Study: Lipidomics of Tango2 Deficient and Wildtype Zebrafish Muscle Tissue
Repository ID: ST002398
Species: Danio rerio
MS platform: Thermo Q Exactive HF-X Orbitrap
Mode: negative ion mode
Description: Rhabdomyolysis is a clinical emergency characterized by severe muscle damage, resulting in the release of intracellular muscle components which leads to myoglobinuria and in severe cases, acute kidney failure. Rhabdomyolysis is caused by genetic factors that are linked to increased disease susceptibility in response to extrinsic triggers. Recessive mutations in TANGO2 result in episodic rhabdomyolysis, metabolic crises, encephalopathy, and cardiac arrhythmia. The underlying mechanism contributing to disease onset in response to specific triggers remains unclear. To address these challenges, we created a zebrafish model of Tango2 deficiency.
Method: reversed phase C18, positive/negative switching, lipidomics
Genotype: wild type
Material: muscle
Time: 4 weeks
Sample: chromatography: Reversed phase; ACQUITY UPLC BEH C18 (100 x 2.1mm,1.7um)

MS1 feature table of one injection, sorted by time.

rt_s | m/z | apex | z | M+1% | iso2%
189 | 863.5065 | 8.8e5 | - | - | -
189 | 644.1187 | 8.2e5 | - | - | -
189 | 395.3171 | 4.8e5 | - | - | -
189 | 502.2949 | 4.0e5 | - | - | -
189 | 379.3224 | 3.2e5 | - | - | -
189 | 397.3328 | 3.1e5 | - | - | -
189 | 367.0348 | 2.9e5 | - | - | -
191 | 425.2589 | 5.8e5 | - | - | -
191 | 530.1306 | 4.3e5 | - | - | -
191 | 332.1134 | 2.3e5 | - | - | -
192 | 218.9403 | 4.5e5 | - | - | -
192 | 453.3596 | 2.3e5 | - | - | -
192 | 420.9911 | 2.1e5 | - | - | -
194 | 863.5285 | 1.0e6 | - | - | -
194 | 501.0161 | 2.8e5 | - | - | -
194 | 537.1678 | 2.3e5 | - | - | -
194 | 612.0410 | 2.2e5 | - | - | -
194 | 244.9846 | 1.9e5 | - | - | -
195 | 481.0096 | 2.9e5 | - | - | -
195 | 491.0491 | 2.6e5 | - | - | -
195 | 517.2406 | 1.7e5 | - | - | -
196 | 862.5284 | 3.4e5 | - | - | -
196 | 563.3629 | 2.9e5 | - | - | -
196 | 332.9968 | 2.2e5 | - | - | -
198 | 794.0762 | 3.3e5 | - | - | -
198 | 508.3323 | 3.2e5 | - | - | -
198 | 436.0439 | 2.6e5 | - | - | -
198 | 275.2019 | 2.4e5 | - | - | -
198 | 524.3377 | 2.2e5 | - | - | -
198 | 867.0846 | 2.1e5 | - | - | -
198 | 353.2143 | 1.7e5 | - | - | -
199 | 529.1360 | 8.4e5 | - | - | -
199 | 467.3750 | 1.7e5 | - | - | -
200 | 637.3085 | 5.6e5 | - | - | -
200 | 440.9975 | 2.7e5 | - | - | -
200 | 264.9907 | 2.5e5 | - | - | -
200 | 344.9967 | 2.4e5 | - | - | -
200 | 411.3490 | 2.1e5 | - | - | -
202 | 862.6094 | 1.1e6 | - | - | -
202 | 566.1076 | 4.4e5 | - | - | -
202 | 415.0179 | 3.0e5 | - | - | -
202 | 385.0096 | 2.9e5 | - | - | -
202 | 269.2124 | 2.1e5 | - | - | -
202 | 625.2336 | 2.1e5 | - | - | -
203 | 562.1127 | 1.3e6 | 1 | 30 | 81
203 | 255.2333 | 1.3e6 | 1 | 18 | -
203 | 369.3019 | 1.3e6 | 1 | 23 | -
203 | 536.1649 | 7.7e5 | - | - | -
203 | 351.2213 | 3.3e5 | - | - | -
203 | 524.1407 | 3.3e5 | - | - | -
203 | 511.0382 | 1.6e5 | - | - | -
204 | 218.9366 | 1.1e6 | - | - | -
204 | 453.1069 | 1.0e6 | 1 | 35 | 65
204 | 863.5537 | 7.8e5 | - | - | -
204 | 546.1938 | 5.8e5 | - | - | -
204 | 568.3542 | 3.3e5 | - | - | -
204 | 538.1622 | 3.1e5 | - | - | -
204 | 447.1351 | 2.6e5 | - | - | -
204 | 358.9943 | 2.4e5 | - | - | -
204 | 216.9890 | 2.3e5 | - | - | -
204 | 246.9999 | 2.2e5 | - | - | -
204 | 299.9190 | 1.9e5 | - | - | -
206 | 218.9331 | 1.1e6 | - | - | -
206 | 651.2877 | 6.4e5 | - | - | -
206 | 1566.9729 | 2.8e5 | - | - | -
206 | 365.0035 | 2.7e5 | - | - | -
206 | 218.9266 | 2.3e5 | - | - | -
206 | 266.9867 | 2.2e5 | - | - | -
206 | 304.9839 | 1.7e5 | - | - | -
206 | 300.9913 | 1.7e5 | - | - | -
207 | 698.2893 | 1.1e6 | 1 | 33 | -
207 | 321.2112 | 9.3e5 | - | - | -
207 | 409.3332 | 7.4e5 | - | - | -
207 | 1307.5721 | 3.5e5 | - | - | -
207 | 226.9714 | 2.8e5 | - | - | -
207 | 641.3815 | 2.7e5 | - | - | -
207 | 249.9781 | 2.0e5 | - | - | -
207 | 427.3433 | 1.7e5 | - | - | -
208 | 353.3066 | 5.6e5 | - | - | -
208 | 863.6130 | 4.6e5 | - | - | -
208 | 653.3043 | 3.0e5 | - | - | -
208 | 920.1685 | 2.6e5 | - | - | -
208 | 278.9873 | 1.4e5 | - | - | -
210 | 572.3856 | 1.1e6 | - | - | -
210 | 408.9906 | 1.7e5 | - | - | -
211 | 512.3641 | 1.2e6 | - | - | -
211 | 1013.7330 | 8.0e5 | 1 | 61 | -
212 | 281.2491 | 8.9e5 | - | - | -
212 | 1666.9705 | 3.1e5 | - | - | -
212 | 1006.6901 | 3.0e5 | - | - | -
212 | 1075.0782 | 2.9e5 | - | - | -
212 | 287.2865 | 2.2e5 | - | - | -
215 | 862.6325 | 7.0e5 | - | - | -
215 | 218.9400 | 4.7e5 | - | - | -
215 | 862.5377 | 2.3e5 | - | - | -
215 | 861.6303 | 2.0e5 | - | - | -
217 | 452.1196 | 3.6e5 | - | - | -
218 | 546.3218 | 5.5e5 | 1 | 54 | -
218 | 506.1303 | 3.9e5 | - | - | -
218 | 864.5392 | 3.9e5 | - | - | -
218 | 395.2476 | 2.0e5 | - | - | -
218 | 349.2754 | 1.9e5 | - | - | -
218 | 514.1619 | 1.7e5 | - | - | -
219 | 429.1062 | 7.7e5 | 1 | 31 | 65
219 | 634.3750 | 5.9e5 | - | - | -
219 | 574.3540 | 4.8e5 | - | - | -
219 | 522.1942 | 3.0e5 | - | - | -
219 | 379.0003 | 2.2e5 | - | - | -
219 | 228.9692 | 1.9e5 | - | - | -
219 | 305.0030 | 1.7e5 | - | - | -
221 | 538.1129 | 8.6e5 | 1 | 35 | 87
221 | 512.1647 | 5.3e5 | - | - | -
221 | 993.6712 | 4.2e5 | - | - | -
221 | 846.0833 | 3.2e5 | - | - | -
221 | 575.3083 | 2.5e5 | - | - | -
221 | 365.0032 | 1.7e5 | - | - | -
221 | 500.1399 | 1.7e5 | - | - | -
222 | 553.3276 | 7.1e5 | 1 | 33 | -
222 | 610.2044 | 6.7e5 | - | - | -
222 | 383.3171 | 4.3e5 | - | - | -
222 | 543.2982 | 4.0e5 | - | - | -
222 | 612.2019 | 3.8e5 | - | - | -
222 | 592.3635 | 3.2e5 | - | - | -
222 | 862.5270 | 2.9e5 | - | - | -
222 | 570.3166 | 2.6e5 | - | - | -
222 | 441.2533 | 2.5e5 | - | - | -
222 | 302.2209 | 2.3e5 | - | - | -
222 | 323.0128 | 1.6e5 | - | - | -
222 | 244.9843 | 1.5e5 | - | - | -
224 | 863.5326 | 1.1e6 | - | - | -
224 | 537.3534 | 5.3e5 | - | - | -
224 | 626.2677 | 3.0e5 | - | - | -
225 | 584.2567 | 4.1e5 | - | - | -
225 | 532.3427 | 2.8e5 | - | - | -
225 | 861.5989 | 2.5e5 | - | - | -
225 | 439.2745 | 2.1e5 | - | - | -
225 | 326.1880 | 2.0e5 | - | - | -
225 | 246.9997 | 1.7e5 | - | - | -
226 | 301.2179 | 9.4e5 | - | - | -
226 | 466.0535 | 8.7e5 | - | - | -
226 | 472.0888 | 4.4e5 | - | - | -
226 | 217.8657 | 1.7e5 | - | - | -
226 | 254.9867 | 1.6e5 | - | - | -
228 | 530.1489 | 3.7e5 | - | - | -
228 | 861.0558 | 2.6e5 | - | - | -
228 | 522.0709 | 2.4e5 | - | - | -
228 | 264.9906 | 2.4e5 | - | - | -
228 | 464.3151 | 2.3e5 | - | - | -
229 | 862.5916 | 9.6e5 | 1 | 36 | -
229 | 269.2487 | 3.6e5 | - | - | -
229 | 263.8895 | 1.9e5 | - | - | -
231 | 516.1093 | 7.1e5 | - | - | -
231 | 467.3750 | 3.5e5 | - | - | -
231 | 489.2783 | 2.9e5 | - | - | -
231 | 518.1067 | 2.6e5 | - | - | -
231 | 476.1397 | 2.1e5 | - | - | -
232 | 407.1033 | 4.8e5 | - | - | -
232 | 488.1654 | 3.8e5 | - | - | -
232 | 482.1296 | 2.5e5 | - | - | -
232 | 1466.9767 | 2.2e5 | - | - | -
233 | 405.1063 | 8.1e5 | - | - | -
233 | 514.1126 | 5.7e5 | - | - | -
233 | 361.0093 | 1.6e5 | - | - | -
235 | 442.0536 | 1.0e6 | 1 | 30 | -
235 | 440.1193 | 2.3e5 | - | - | -
235 | 381.0154 | 1.8e5 | - | - | -
235 | 298.9941 | 1.4e5 | - | - | -
236 | 420.9904 | 3.0e5 | - | - | -
236 | 862.5439 | 2.2e5 | - | - | -
236 | 250.9941 | 1.6e5 | - | - | -
236 | 329.0035 | 1.5e5 | - | - | -
238 | 504.3108 | 2.3e5 | - | - | -
238 | 878.0792 | 1.9e5 | - | - | -
238 | 283.0003 | 1.3e5 | - | - | -
239 | 277.2174 | 4.7e5 | - | - | -
239 | 466.3307 | 4.4e5 | - | - | -
239 | 450.0852 | 2.7e5 | - | - | -
239 | 218.9266 | 2.3e5 | - | - | -
239 | 248.9960 | 1.9e5 | - | - | -
239 | 539.0318 | 1.7e5 | - | - | -
239 | 599.0513 | 1.6e5 | - | - | -
239 | 405.0887 | 1.6e5 | - | - | -
240 | 448.0880 | 5.5e5 | - | - | -
240 | 415.0179 | 1.9e5 | - | - | -
240 | 209.8337 | 1.5e5 | - | - | -
242 | 377.1429 | 4.6e5 | - | - | -
242 | 498.0711 | 4.0e5 | - | - | -
242 | 500.0680 | 3.6e5 | - | - | -
242 | 436.0637 | 3.6e5 | - | - | -
242 | 403.0904 | 2.0e5 | - | - | -
242 | 457.1189 | 1.5e5 | - | - | -
242 | 473.0051 | 1.5e5 | - | - | -
243 | 466.2950 | 1.5e6 | 1 | 24 | -
243 | 789.5010 | 4.3e5 | - | - | -
243 | 864.5410 | 3.5e5 | - | - | -
243 | 442.1164 | 2.6e5 | - | - | -
243 | 226.9715 | 2.1e5 | - | - | -
243 | 436.0281 | 2.0e5 | - | - | -
245 | 1075.0782 | 3.1e5 | - | - | -
245 | 201.8348 | 2.1e5 | - | - | -
